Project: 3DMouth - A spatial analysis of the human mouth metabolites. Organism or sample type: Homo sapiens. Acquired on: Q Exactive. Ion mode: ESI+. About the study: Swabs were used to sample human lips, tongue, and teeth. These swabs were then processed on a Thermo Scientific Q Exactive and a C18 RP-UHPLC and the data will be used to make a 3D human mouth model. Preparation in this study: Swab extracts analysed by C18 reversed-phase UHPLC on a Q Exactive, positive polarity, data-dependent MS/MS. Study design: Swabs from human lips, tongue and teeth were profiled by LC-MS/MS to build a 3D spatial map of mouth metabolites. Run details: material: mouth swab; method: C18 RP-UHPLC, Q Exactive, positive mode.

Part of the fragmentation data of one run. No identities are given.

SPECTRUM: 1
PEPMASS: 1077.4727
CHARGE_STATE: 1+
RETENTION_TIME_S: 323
mz | rel_int
---: | ---:
83.050 | 69
89.060 | 41
107.071 | 47
111.044 | 221
127.076 | 42
129.055 | 55
149.071 | 298
155.070 | 1000
156.074 | 80
173.081 | 270
175.050 | 72
175.087 | 82
193.097 | 247
199.096 | 34
213.102 | 99
215.118 | 47
217.107 | 312
219.076 | 353
220.079 | 36
231.113 | 62
241.097 | 64
259.107 | 320
260.111 | 45
261.133 | 63
281.113 | 32
303.133 | 60
323.113 | 62
347.160 | 30
365.170 | 152
366.174 | 32
389.181 | 37
391.146 | 31
433.207 | 98
581.270 | 38

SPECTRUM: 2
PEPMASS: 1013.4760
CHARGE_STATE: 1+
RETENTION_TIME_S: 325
mz | rel_int
---: | ---:
83.050 | 74
111.044 | 207
127.075 | 44
129.055 | 50
149.071 | 87
155.070 | 1000
156.074 | 78
173.081 | 230
175.050 | 54
193.097 | 135
213.102 | 58
215.118 | 37
217.107 | 194
231.113 | 115
241.097 | 79
251.080 | 103
259.107 | 357
260.111 | 55
261.133 | 42
285.123 | 35
303.133 | 116
361.117 | 121
365.171 | 53
389.180 | 41
433.207 | 54
475.206 | 42
519.233 | 36

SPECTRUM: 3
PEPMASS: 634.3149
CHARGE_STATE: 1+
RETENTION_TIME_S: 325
mz | rel_int
---: | ---:
83.050 | 92
101.060 | 72
111.044 | 292
127.075 | 50
129.055 | 138
155.070 | 1000
156.074 | 146
173.081 | 621
174.084 | 98
183.102 | 40
199.096 | 37
217.107 | 371
218.110 | 71
227.128 | 55
245.138 | 47
261.133 | 34
345.154 | 38
389.180 | 88
390.184 | 37
433.206 | 48
634.315 | 77

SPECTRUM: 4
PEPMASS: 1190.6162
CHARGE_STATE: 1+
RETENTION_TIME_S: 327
mz | rel_int
---: | ---:
83.050 | 75
89.060 | 111
109.065 | 34
111.044 | 171
127.075 | 45
129.055 | 47
133.086 | 52
137.060 | 66
155.070 | 1000
156.074 | 76
173.081 | 310
181.086 | 34
199.096 | 56
217.107 | 229
261.133 | 76
389.180 | 50
433.206 | 53

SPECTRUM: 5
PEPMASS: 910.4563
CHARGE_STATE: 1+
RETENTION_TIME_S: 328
mz | rel_int
---: | ---:
83.050 | 74
111.044 | 176
127.075 | 45
129.055 | 32
155.070 | 1000
156.074 | 113
173.081 | 229
217.107 | 200
261.133 | 35
389.180 | 43
433.207 | 48
865.405 | 62

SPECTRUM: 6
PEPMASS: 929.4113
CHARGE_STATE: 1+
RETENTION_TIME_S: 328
mz | rel_int
---: | ---:
83.050 | 73
89.060 | 32
107.071 | 37
111.044 | 179
127.075 | 40
129.055 | 49
155.070 | 1000
156.073 | 112
173.081 | 285
174.084 | 32
199.096 | 37
217.107 | 345
218.110 | 45
219.076 | 371
220.079 | 47
261.133 | 70
281.113 | 51
325.139 | 47
389.181 | 50
433.206 | 143
434.210 | 39
435.173 | 43
649.306 | 57

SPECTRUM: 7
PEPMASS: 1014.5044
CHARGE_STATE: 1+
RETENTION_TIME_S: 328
mz | rel_int
---: | ---:
83.050 | 71
89.060 | 46
111.044 | 166
127.075 | 46
129.055 | 48
137.060 | 36
155.070 | 1000
156.074 | 88
173.081 | 297
199.096 | 37
217.107 | 220
259.108 | 60
261.133 | 48
389.180 | 45
433.207 | 45

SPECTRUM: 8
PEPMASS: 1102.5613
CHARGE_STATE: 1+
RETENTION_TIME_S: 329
mz | rel_int
---: | ---:
83.050 | 70
89.060 | 78
111.044 | 161
127.075 | 48
129.055 | 49
133.086 | 37
137.060 | 53
155.070 | 1000
156.073 | 76
173.081 | 318
181.086 | 30
199.096 | 49
217.107 | 233
261.133 | 67
389.180 | 53
433.206 | 53

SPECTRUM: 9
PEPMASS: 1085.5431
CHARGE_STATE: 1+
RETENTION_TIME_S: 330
mz | rel_int
---: | ---:
83.050 | 83
89.060 | 82
101.060 | 32
111.044 | 179
127.075 | 51
129.055 | 64
133.086 | 36
137.060 | 48
155.070 | 1000
156.074 | 86
173.081 | 308
199.096 | 43
217.107 | 234
261.133 | 63
389.180 | 57
433.207 | 59

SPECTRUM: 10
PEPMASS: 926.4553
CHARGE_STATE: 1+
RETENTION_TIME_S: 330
mz | rel_int
---: | ---:
83.050 | 65
111.044 | 145
127.075 | 44
129.055 | 44
155.070 | 1000
156.073 | 92
173.081 | 253
199.096 | 31
217.107 | 232
261.133 | 52
389.180 | 46
433.206 | 61
865.405 | 39
909.432 | 59
910.434 | 37

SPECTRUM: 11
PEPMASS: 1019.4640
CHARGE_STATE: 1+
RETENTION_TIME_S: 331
mz | rel_int
---: | ---:
111.045 | 32
155.070 | 201
173.081 | 59
200.237 | 975
201.244 | 37
217.107 | 62
219.080 | 34
233.095 | 52
1019.467 | 1000

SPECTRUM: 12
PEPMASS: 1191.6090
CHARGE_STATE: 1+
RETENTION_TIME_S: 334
mz | rel_int
---: | ---:
83.050 | 64
111.044 | 143
123.081 | 241
127.076 | 40
129.055 | 36
149.071 | 122
155.070 | 1000
156.074 | 69
173.081 | 231
199.097 | 33
217.107 | 253
271.144 | 148
327.206 | 68
389.181 | 51
433.207 | 80
821.382 | 34
865.405 | 181
866.409 | 82

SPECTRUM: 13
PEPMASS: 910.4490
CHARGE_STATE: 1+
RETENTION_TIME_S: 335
mz | rel_int
---: | ---:
83.050 | 71
111.044 | 168
127.076 | 49
129.055 | 59
155.070 | 1000
156.074 | 132
173.081 | 253
174.084 | 35
199.097 | 44
217.107 | 226
218.110 | 31
261.133 | 46
389.181 | 51
433.207 | 67
865.405 | 50

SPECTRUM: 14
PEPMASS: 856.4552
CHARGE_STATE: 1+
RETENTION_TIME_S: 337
mz | rel_int
---: | ---:
83.050 | 55
85.065 | 50
111.044 | 142
129.055 | 41
129.091 | 621
130.094 | 49
155.070 | 1000
156.074 | 85
173.081 | 260
191.128 | 39
199.097 | 39
217.107 | 426
218.110 | 45
261.133 | 94
345.191 | 119
389.180 | 66
433.207 | 353
434.210 | 84
561.290 | 37
649.306 | 115
650.309 | 49

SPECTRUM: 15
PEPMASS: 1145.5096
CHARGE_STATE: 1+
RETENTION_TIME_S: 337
mz | rel_int
---: | ---:
83.050 | 73
111.044 | 180
127.075 | 45
129.055 | 51
155.070 | 1000
156.074 | 79
173.081 | 259
199.096 | 33
217.107 | 307
218.110 | 33
219.076 | 358
220.080 | 41
261.133 | 61
263.102 | 37
281.113 | 37
325.139 | 34
389.180 | 52
433.207 | 113
435.173 | 32
649.306 | 39

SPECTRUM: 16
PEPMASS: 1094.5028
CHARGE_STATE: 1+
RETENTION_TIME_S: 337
mz | rel_int
---: | ---:
83.050 | 68
89.060 | 34
107.071 | 52
111.044 | 224
127.075 | 36
129.055 | 55
149.071 | 325
155.070 | 1000
156.074 | 75
173.081 | 291
175.050 | 65
175.087 | 75
193.097 | 250
199.096 | 35
213.102 | 68
215.118 | 40
217.107 | 332
218.110 | 36
219.076 | 366
220.079 | 42
231.113 | 83
241.097 | 69
255.134 | 35
259.108 | 347
260.111 | 51
261.133 | 59
281.113 | 34
303.133 | 76
323.113 | 75
347.160 | 41
365.170 | 174
389.181 | 36
433.207 | 102
558.215 | 40
581.270 | 36
1077.477 | 39

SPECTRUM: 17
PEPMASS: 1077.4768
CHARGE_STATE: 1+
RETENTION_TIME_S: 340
mz | rel_int
---: | ---:
83.050 | 64
89.060 | 36
107.071 | 53
111.044 | 220
127.075 | 43
129.055 | 59
149.071 | 326
155.070 | 1000
156.074 | 79
173.081 | 286
175.050 | 72
175.087 | 81
193.097 | 262
199.096 | 37
213.102 | 83
215.118 | 43
217.107 | 334
219.076 | 351
220.079 | 38
231.113 | 77
241.097 | 60
255.134 | 38
259.107 | 368
260.111 | 52
261.133 | 73
281.113 | 32
285.087 | 32
303.133 | 73
323.114 | 94
347.159 | 33
365.170 | 189
366.173 | 39
389.181 | 43
433.206 | 108
581.270 | 37
649.306 | 34

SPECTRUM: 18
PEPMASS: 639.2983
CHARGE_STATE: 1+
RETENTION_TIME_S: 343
mz | rel_int
---: | ---:
83.050 | 38
87.045 | 9
89.060 | 48
99.046 | 9
100.052 | 36
101.060 | 24
103.076 | 44
111.044 | 104
123.093 | 10
127.076 | 15
129.055 | 45
133.086 | 20
137.062 | 11
149.071 | 27
155.070 | 292
156.074 | 28
173.081 | 165
174.085 | 12
175.089 | 9
185.084 | 10
193.097 | 15
199.097 | 13
200.104 | 50
200.240 | 12
208.102 | 59
217.107 | 94
219.077 | 24
261.133 | 30
270.315 | 67
271.319 | 15
308.154 | 32
389.182 | 22
416.212 | 9
433.206 | 15
639.298 | 1000

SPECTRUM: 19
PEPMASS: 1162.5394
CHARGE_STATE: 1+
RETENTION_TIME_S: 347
mz | rel_int
---: | ---:
83.050 | 66
111.044 | 177
127.075 | 45
129.055 | 44
155.070 | 1000
156.073 | 82
173.081 | 269
199.096 | 34
217.107 | 312
219.076 | 390
220.079 | 43
261.133 | 72
263.102 | 35
281.113 | 48
325.139 | 50
389.180 | 46
433.207 | 116
435.174 | 40
649.306 | 46

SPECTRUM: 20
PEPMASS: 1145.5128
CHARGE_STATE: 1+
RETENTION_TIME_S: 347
mz | rel_int
---: | ---:
83.050 | 73
111.044 | 192
127.075 | 47
129.055 | 39
155.070 | 1000
156.074 | 79
173.081 | 261
199.096 | 35
217.107 | 298
219.076 | 393
220.079 | 41
261.133 | 67
263.102 | 38
281.113 | 46
325.139 | 51
389.180 | 50
433.206 | 122
435.174 | 39
649.306 | 48

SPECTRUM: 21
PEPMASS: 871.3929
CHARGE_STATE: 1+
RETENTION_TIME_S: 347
mz | rel_int
---: | ---:
111.044 | 11
149.071 | 9
155.070 | 45
156.075 | 5
173.081 | 14
217.107 | 15
871.393 | 1000

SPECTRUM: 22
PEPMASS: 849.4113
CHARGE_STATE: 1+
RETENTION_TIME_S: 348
mz | rel_int
---: | ---:
83.050 | 78
101.060 | 51
111.044 | 263
127.075 | 41
129.055 | 83
155.070 | 1000
156.073 | 82
173.081 | 444
174.084 | 37
217.107 | 270
218.110 | 30
227.127 | 42
345.154 | 38
389.180 | 100
433.206 | 46
849.410 | 45

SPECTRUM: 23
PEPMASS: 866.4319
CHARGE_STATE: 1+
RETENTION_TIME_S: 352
mz | rel_int
---: | ---:
83.050 | 70
101.060 | 49
111.044 | 213
127.075 | 46
129.055 | 65
155.070 | 1000
156.074 | 118
173.081 | 345
174.084 | 37
199.096 | 30
217.107 | 243
218.110 | 34
389.180 | 66
433.206 | 47
849.411 | 68
850.413 | 36

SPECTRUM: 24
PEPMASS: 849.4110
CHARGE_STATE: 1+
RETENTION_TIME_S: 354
mz | rel_int
---: | ---:
83.050 | 80
101.060 | 50
111.044 | 232
127.075 | 45
129.055 | 104
155.070 | 1000
156.074 | 77
173.081 | 440
174.084 | 39
217.107 | 269
227.128 | 41
345.154 | 36
389.180 | 93
433.206 | 49
849.413 | 51

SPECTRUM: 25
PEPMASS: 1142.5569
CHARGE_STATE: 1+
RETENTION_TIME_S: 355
mz | rel_int
---: | ---:
83.050 | 63
111.044 | 168
127.075 | 44
129.055 | 46
155.070 | 1000
156.074 | 75
173.081 | 236
199.096 | 38
217.107 | 223
261.133 | 41
389.180 | 40
433.207 | 52

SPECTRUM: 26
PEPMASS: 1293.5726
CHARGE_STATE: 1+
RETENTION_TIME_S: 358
mz | rel_int
---: | ---:
83.050 | 70
107.070 | 37
111.044 | 222
127.075 | 41
129.055 | 49
149.071 | 275
155.070 | 1000
156.074 | 78
173.081 | 255
175.050 | 64
175.087 | 73
193.097 | 222
199.097 | 33
213.102 | 71
215.118 | 38
217.107 | 292
219.076 | 296
220.080 | 32
231.113 | 74
241.097 | 61
259.107 | 321
260.111 | 40
261.133 | 53
303.133 | 73
323.113 | 58
347.160 | 33
365.170 | 142
389.180 | 37
433.206 | 81
581.270 | 37

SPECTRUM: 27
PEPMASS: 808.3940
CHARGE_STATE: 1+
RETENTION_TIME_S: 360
mz | rel_int
---: | ---:
83.050 | 58
89.060 | 36
99.044 | 343
101.060 | 158
103.076 | 91
111.044 | 151
127.075 | 46
129.055 | 45
155.070 | 1000
156.073 | 69
173.081 | 154
217.107 | 166
219.077 | 42
261.133 | 36
315.144 | 82
317.159 | 42
747.343 | 90
748.345 | 37
749.357 | 71

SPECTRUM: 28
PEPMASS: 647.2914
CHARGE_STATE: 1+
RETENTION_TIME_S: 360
mz | rel_int
---: | ---:
83.050 | 80
89.060 | 30
101.060 | 31
103.076 | 72
111.044 | 178
127.075 | 46
129.055 | 48
149.071 | 46
155.070 | 1000
156.073 | 104
173.081 | 252
174.084 | 31
199.096 | 32
217.107 | 290
218.110 | 39
219.076 | 33
389.180 | 40
433.206 | 32

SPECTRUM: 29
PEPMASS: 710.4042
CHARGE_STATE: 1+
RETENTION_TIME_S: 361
mz | rel_int
---: | ---:
83.050 | 55
87.044 | 47
89.060 | 116
95.016 | 47
101.060 | 31
103.076 | 1000
104.079 | 46
111.044 | 126
113.060 | 38
115.076 | 31
117.091 | 37
129.055 | 38
133.086 | 60
147.047 | 112
147.101 | 247
149.071 | 50
155.070 | 562
156.074 | 47
169.035 | 34
173.081 | 191
191.073 | 50
195.050 | 96
208.102 | 57
217.107 | 158
219.076 | 61
221.066 | 32
223.063 | 33
225.043 | 63
237.079 | 103
249.079 | 41
255.089 | 40
261.133 | 40
389.180 | 37
433.208 | 34

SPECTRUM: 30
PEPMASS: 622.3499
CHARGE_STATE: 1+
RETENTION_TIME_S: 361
mz | rel_int
---: | ---:
83.050 | 38
87.045 | 30
89.060 | 88
95.016 | 32
103.076 | 1000
104.079 | 50
111.044 | 103
129.055 | 35
129.091 | 35
133.086 | 45
147.047 | 64
147.101 | 305
155.070 | 490
156.074 | 47
169.035 | 71
173.081 | 178
183.050 | 89
195.050 | 289
196.051 | 41
208.102 | 31
217.107 | 189
221.066 | 81
223.063 | 38
225.043 | 82
237.079 | 72
265.092 | 40
268.978 | 32
605.280 | 106
606.285 | 50

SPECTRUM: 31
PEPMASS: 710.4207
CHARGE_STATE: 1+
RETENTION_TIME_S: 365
mz | rel_int
---: | ---:
83.050 | 57
87.044 | 35
89.060 | 478
103.076 | 1000
104.079 | 57
111.044 | 136
123.081 | 101
129.055 | 43
133.086 | 375
147.047 | 31
147.101 | 413
148.105 | 32
149.071 | 52
155.070 | 553
156.074 | 52
173.081 | 184
177.112 | 115
208.102 | 55
217.107 | 139
219.076 | 246
220.079 | 33
261.133 | 43
341.156 | 35
341.216 | 419
342.220 | 74
389.180 | 33
397.212 | 877
398.215 | 244
441.238 | 61

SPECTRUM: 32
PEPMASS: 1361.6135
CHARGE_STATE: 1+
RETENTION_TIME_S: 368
mz | rel_int
---: | ---:
83.050 | 70
111.044 | 176
127.075 | 48
129.055 | 49
155.070 | 1000
156.073 | 69
173.081 | 241
199.096 | 35
217.107 | 274
219.076 | 339
220.079 | 34
261.133 | 55
263.102 | 34
281.113 | 37
325.139 | 47
389.180 | 49
433.206 | 97
435.175 | 34
649.305 | 34

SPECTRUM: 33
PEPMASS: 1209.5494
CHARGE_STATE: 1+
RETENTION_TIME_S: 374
mz | rel_int
---: | ---:
83.050 | 80
111.044 | 167
127.075 | 46
129.055 | 54
155.070 | 1000
156.074 | 73
173.081 | 335
199.096 | 35
217.107 | 227
389.180 | 77
433.206 | 38

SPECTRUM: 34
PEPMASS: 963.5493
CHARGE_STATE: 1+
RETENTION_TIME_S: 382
mz | rel_int
---: | ---:
111.044 | 40
155.070 | 202
173.081 | 52
217.107 | 47
349.188 | 151
350.191 | 33
393.178 | 548
394.181 | 128
493.267 | 1000
494.270 | 310

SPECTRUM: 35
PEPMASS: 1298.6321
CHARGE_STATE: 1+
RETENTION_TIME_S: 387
mz | rel_int
---: | ---:
83.050 | 74
101.060 | 37
111.044 | 202
127.075 | 43
129.055 | 69
155.070 | 1000
156.073 | 73
173.081 | 301
217.107 | 212
389.180 | 49
433.207 | 34

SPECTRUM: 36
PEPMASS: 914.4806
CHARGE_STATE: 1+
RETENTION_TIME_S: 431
mz | rel_int
---: | ---:
83.050 | 44
89.060 | 109
95.016 | 32
101.060 | 37
103.076 | 798
104.079 | 39
111.044 | 120
129.055 | 34
133.068 | 39
133.086 | 58
147.047 | 45
147.102 | 167
155.070 | 494
156.074 | 47
173.081 | 129
217.107 | 132
261.134 | 31
268.978 | 56
283.030 | 225
284.030 | 49
285.009 | 215
285.045 | 32
286.010 | 52
297.046 | 1000
298.046 | 265
299.043 | 78
301.041 | 48
303.019 | 41
309.045 | 48
341.072 | 37
433.207 | 41

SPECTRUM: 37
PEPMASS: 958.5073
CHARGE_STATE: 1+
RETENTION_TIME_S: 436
mz | rel_int
---: | ---:
83.050 | 91
87.045 | 33
89.060 | 99
95.016 | 38
101.060 | 37
103.076 | 779
111.044 | 259
113.060 | 34
127.076 | 55
129.055 | 69
133.086 | 51
147.047 | 54
147.102 | 153
155.070 | 1000
156.074 | 90
173.081 | 242
208.102 | 76
217.107 | 227
219.076 | 38
261.133 | 57
268.979 | 51
283.030 | 188
284.031 | 40
285.009 | 219
286.009 | 44
297.046 | 827
298.047 | 218
299.043 | 60
301.041 | 55
303.019 | 39
309.046 | 33
316.151 | 36
341.072 | 44
389.180 | 52
433.207 | 67

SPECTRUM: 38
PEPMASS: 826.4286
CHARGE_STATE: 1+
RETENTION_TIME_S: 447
mz | rel_int
---: | ---:
83.050 | 33
87.045 | 35
89.060 | 121
95.016 | 46
103.076 | 947
104.079 | 46
111.044 | 90
133.086 | 73
147.047 | 62
147.102 | 190
149.071 | 31
155.070 | 326
173.081 | 82
193.097 | 47
208.102 | 39
217.107 | 84
219.076 | 46
268.978 | 46
283.030 | 190
284.030 | 40
285.009 | 175
285.044 | 31
286.010 | 46
297.046 | 1000
298.046 | 276
299.043 | 83
301.040 | 54
303.018 | 34
309.045 | 35
341.072 | 43
359.030 | 35

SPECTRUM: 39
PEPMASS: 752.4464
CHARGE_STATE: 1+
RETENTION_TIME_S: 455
mz | rel_int
---: | ---:
87.045 | 46
89.060 | 136
91.058 | 33
103.076 | 1000
104.079 | 47
115.076 | 49
117.091 | 43
133.086 | 75
147.047 | 116
147.101 | 266
155.070 | 32
159.102 | 42
191.073 | 46
207.087 | 49
221.084 | 59
239.095 | 290
240.095 | 64
251.113 | 41
299.061 | 60
300.062 | 37
752.446 | 61

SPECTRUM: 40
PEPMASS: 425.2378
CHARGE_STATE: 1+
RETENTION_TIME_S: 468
mz | rel_int
---: | ---:
89.060 | 34
103.076 | 1000
104.080 | 51
147.101 | 132
149.047 | 30
163.060 | 81
167.055 | 89
169.035 | 42
181.071 | 269
182.075 | 33
207.087 | 162
225.046 | 36
